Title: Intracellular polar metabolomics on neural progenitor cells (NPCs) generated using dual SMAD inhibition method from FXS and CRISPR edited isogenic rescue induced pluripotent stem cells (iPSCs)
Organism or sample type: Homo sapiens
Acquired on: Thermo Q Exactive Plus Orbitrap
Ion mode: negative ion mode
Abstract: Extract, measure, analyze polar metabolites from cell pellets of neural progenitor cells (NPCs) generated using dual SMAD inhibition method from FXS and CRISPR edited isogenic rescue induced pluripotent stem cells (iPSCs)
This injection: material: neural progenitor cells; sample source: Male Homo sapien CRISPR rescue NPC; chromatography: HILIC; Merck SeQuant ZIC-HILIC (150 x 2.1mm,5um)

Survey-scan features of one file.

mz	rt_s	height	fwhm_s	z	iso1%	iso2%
489.077	615	3.2e6	9	1	16	4
285.073	616	9.5e6	12	1	12	2
97.028	616	9.5e5	69	-	-	-
226.941	617	1.8e6	16	-	-	-
78.958	619	4.7e6	6	-	-	-
118.997	619	1.3e6	11	-	-	-
149.008	621	6.3e6	11	1	5	1
113.023	621	2.5e6	11	-	-	-
129.031	621	9.4e5	14	-	-	-
135.944	625	2.3e6	10	-	-	-
289.068	625	2.4e6	9	1	10	2
271.057	625	1.4e6	9	1	11	-
174.946	626	5.4e6	20	-	-	-
234.913	627	4.3e6	20	-	-	-
252.924	627	3.5e6	20	-	-	-
312.891	627	2.9e6	17	-	-	-
330.902	627	1.4e6	17	1	15	11
125.023	628	3.5e6	7	-	-	-
168.980	628	2.1e6	11	1	4	4
195.007	629	1.1e6	10	-	-	-
96.959	631	1.2e6	7	-	-	-
94.979	632	1.6e7	39	-	-	-
76.969	632	4.0e6	46	-	-	-
113.023	632	2.1e6	6	-	-	-
254.991	635	7.6e6	14	1	7	2
332.969	635	1.5e6	13	1	7	3
172.957	636	3.1e6	32	-	-	-
236.023	636	1.6e6	10	-	-	-
161.045	638	1.2e7	9	-	-	-
154.946	638	1.2e6	30	-	-	-
244.952	638	2.1e6	11	-	-	-
78.958	639	5.9e6	24	-	-	-
166.974	639	3.1e6	11	1	4	-
129.031	639	9.1e5	9	-	-	-
322.930	640	9.3e5	11	-	-	-
88.987	642	2.4e6	13	-	-	-
246.062	642	1.1e6	9	1	9	-
161.045	645	1.1e7	7	-	-	-
611.145	645	3.7e6	10	1	25	10
261.073	646	2.3e6	8	1	9	4
247.057	647	3.4e6	7	1	9	2
229.046	648	1.8e6	7	1	10	-
85.028	648	1.1e6	7	-	-	-
96.959	649	2.3e7	7	-	-	-
94.979	649	1.7e7	34	-	-	-
106.040	649	9.6e6	11	-	-	-
76.969	649	4.3e6	14	-	-	-
125.023	649	4.0e6	10	-	-	-
113.023	649	2.3e6	7	-	-	-
109.039	649	2.2e6	7	-	-	-
145.051	649	2.2e6	11	-	-	-
101.023	649	2.1e6	9	-	-	-
122.035	649	1.2e6	11	-	-	-
121.051	649	1.2e6	13	-	-	-
91.029	649	1.1e6	7	-	-	-
148.051	649	1.1e6	11	-	-	-
120.056	649	9.5e5	11	-	-	-
95.979	649	9.2e5	9	-	-	-
157.051	649	9.1e5	11	-	-	-
134.046	651	4.4e7	36	-	-	-
96.959	651	2.8e7	11	-	-	-
174.937	651	2.5e6	9	-	-	-
132.056	651	2.5e6	13	1	8	11
83.024	651	1.8e6	9	-	-	-
252.915	651	1.3e6	7	-	-	-
98.955	651	1.2e6	9	-	-	-
92.024	651	1.0e6	10	-	-	-
129.031	651	9.0e5	13	-	-	-
85.028	652	1.4e6	4	-	-	-
111.019	652	9.5e5	47	-	-	-
107.035	654	7.1e6	11	-	-	-
109.039	654	2.4e6	4	1	6	-
118.040	654	1.3e6	10	-	-	-
91.029	654	1.3e6	4	-	-	-
134.035	654	1.0e6	10	-	-	-
87.007	655	1.6e6	10	-	-	-
113.023	656	2.2e6	7	-	-	-
372.971	656	1.3e6	19	1	13	6
96.968	658	2.5e6	24	-	-	-
191.019	659	9.7e7	23	1	7	2
111.008	659	1.4e7	21	1	6	1
482.962	659	6.5e6	13	1	10	3
173.008	659	5.3e6	13	1	7	-
76.969	659	4.1e6	10	-	-	-
129.018	659	3.9e6	11	1	5	-
85.028	659	2.4e6	19	-	-	-
78.958	659	1.8e6	6	-	-	-
294.994	659	1.0e6	18	1	5	5
504.931	660	3.2e6	13	1	22	14
251.962	662	1.2e6	11	2	21	-
125.023	664	3.9e6	7	-	-	-
113.023	664	2.0e6	7	-	-	-
129.031	664	9.2e5	16	-	-	-
78.958	665	1.6e6	9	-	-	-
338.989	668	3.7e6	16	1	7	4
175.024	669	1.8e6	11	1	8	-
117.018	669	1.5e6	17	-	-	-
125.023	672	3.8e6	11	-	-	-
135.944	674	1.1e6	7	-	-	-
174.946	675	1.8e6	24	-	-	-
312.891	675	9.0e5	22	-	-	-
234.914	676	1.5e6	22	-	-	-
252.924	676	1.3e6	22	-	-	-
117.018	678	1.5e6	6	-	-	-
94.979	679	1.7e7	9	-	-	-
125.023	679	3.8e6	9	-	-	-
304.079	679	2.4e6	10	1	9	-
481.978	680	1.6e6	13	1	10	4
117.018	684	1.9e6	6	-	-	-
78.958	689	1.3e6	62	-	-	-
172.957	692	9.5e6	14	-	-	-
422.088	692	1.3e6	10	1	15	3
94.979	694	1.9e7	9	-	-	-
76.969	694	4.6e6	34	-	-	-
172.957	697	1.0e7	4	-	-	-
94.979	702	1.9e7	10	-	-	-
94.979	711	1.9e7	12	-	-	-
579.028	711	2.8e6	10	1	18	5
135.944	712	2.3e6	52	-	-	-
137.939	712	9.1e5	43	-	-	-
406.903	714	2.9e6	33	-	-	-
543.954	718	9.5e5	16	1	27	-
521.984	718	1.4e6	16	1	12	3
484.881	720	1.1e6	34	-	-	-
94.979	724	1.8e7	12	-	-	-
172.957	727	1.2e7	10	-	-	-
292.892	733	1.2e6	28	-	-	-
172.957	734	1.3e7	14	-	-	-
154.946	734	5.4e6	29	-	-	-
173.957	734	1.4e6	58	1	15	-
174.954	734	9.5e5	58	-	-	-
94.979	736	2.0e7	10	-	-	-
232.925	736	2.5e6	27	-	-	-
94.979	744	1.8e7	16	-	-	-
322.067	749	1.6e6	16	1	13	-
110.024	750	3.8e6	16	1	5	-
216.051	750	1.3e6	14	1	8	-
284.042	750	9.3e5	16	1	13	2
320.062	751	6.8e7	16	1	13	-
302.052	751	4.2e7	16	1	12	2
240.051	751	1.1e7	14	1	10	1
94.979	760	2.0e7	14	-	-	-
76.969	763	4.8e6	69	-	-	-
172.957	766	1.4e7	10	-	-	-
94.979	767	2.0e7	9	-	-	-
94.979	774	2.0e7	12	-	-	-
76.969	776	4.8e6	22	-	-	-
173.957	777	1.7e6	40	1	15	-
174.954	777	1.1e6	189	-	-	-
173.103	779	2.7e6	20	1	7	-
154.946	785	6.3e6	50	-	-	-
232.925	785	3.1e6	182	-	-	-
122.035	785	1.1e6	46	-	-	-
94.979	789	2.0e7	12	-	-	-
94.979	798	1.9e7	9	-	-	-
116.927	799	1.4e6	66	-	-	-
172.957	805	1.5e7	9	-	-	-
172.957	811	1.5e7	6	-	-	-
76.969	811	4.6e6	14	-	-	-
112.936	811	1.3e6	13	-	-	-
94.979	812	1.9e7	13	-	-	-
76.969	818	4.6e6	20	-	-	-
310.902	822	9.8e5	188	-	-	-
292.892	826	1.4e6	189	-	-	-
94.979	834	1.9e7	12	-	-	-
172.957	834	1.5e7	13	-	-	-
76.969	837	4.5e6	20	-	-	-
172.957	838	1.5e7	6	-	-	-
94.979	851	1.9e7	12	-	-	-
133.013	854	2.1e6	63	-	-	-
94.979	870	1.8e7	17	-	-	-
172.957	870	1.3e7	20	-	-	-
76.969	870	4.3e6	10	-	-	-
94.979	897	1.8e7	9	-	-	-
76.969	897	4.3e6	12	-	-	-
94.979	903	1.7e7	10	-	-	-
94.979	913	1.7e7	12	-	-	-
172.957	920	1.3e7	6	-	-	-
94.979	927	1.7e7	13	-	-	-
172.957	927	1.1e7	7	-	-	-
484.881	929	9.2e5	166	-	-	-
406.903	933	2.8e6	162	-	-	-
94.979	952	1.6e7	12	-	-	-
94.979	961	1.6e7	10	-	-	-
94.979	969	1.5e7	12	-	-	-
172.957	971	6.6e6	6	-	-	-
94.979	974	1.4e7	6	-	-	-
